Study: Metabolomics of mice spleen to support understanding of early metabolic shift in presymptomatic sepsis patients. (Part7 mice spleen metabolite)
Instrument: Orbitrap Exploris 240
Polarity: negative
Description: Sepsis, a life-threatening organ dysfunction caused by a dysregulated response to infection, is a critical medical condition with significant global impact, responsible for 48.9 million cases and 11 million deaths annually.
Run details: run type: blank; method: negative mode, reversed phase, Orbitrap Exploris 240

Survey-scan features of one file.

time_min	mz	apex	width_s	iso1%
11.65	530.792	4.0e4	13	-
11.66	339.233	4.5e4	5	-
11.66	541.824	3.7e4	4	-
11.66	271.874	3.6e4	27	-
11.66	117.000	3.6e4	23	-
11.66	667.704	3.5e4	7	-
11.66	218.868	3.2e4	14	-
11.66	136.872	2.3e4	7	-
11.67	102.934	8.0e4	6	-
11.67	327.906	3.9e4	41	-
11.67	187.873	3.3e4	5	-
11.67	657.717	3.1e4	5	-
11.67	679.704	2.9e4	11	-
11.67	550.800	2.8e4	5	-
11.67	481.793	2.7e4	5	-
11.67	189.940	2.5e4	7	-
11.69	355.849	4.2e4	10	-
11.69	131.944	3.0e4	19	-
11.69	320.834	2.8e4	5	-
11.69	520.910	2.6e4	3	-
11.70	182.902	5.0e4	124	-
11.70	417.849	4.2e4	84	-
11.70	305.870	3.7e4	78	-
11.70	325.907	3.4e4	7	-
11.70	482.812	3.1e4	10	-
11.70	816.712	3.1e4	9	-
11.70	527.808	3.0e4	7	-
11.70	248.922	3.0e4	3	-
11.70	206.979	2.8e4	25	-
11.70	603.794	2.6e4	8	-
11.70	732.749	2.4e4	5	-
11.71	224.909	4.9e4	17	-
11.71	236.920	2.5e4	8	-
11.72	130.984	3.8e4	12	-
11.72	678.796	2.8e4	6	-
11.72	659.751	2.5e4	5	-
11.73	276.896	3.7e4	15	-
11.73	450.843	3.3e4	14	-
11.73	594.839	3.3e4	12	-
11.73	202.929	3.3e4	12	-
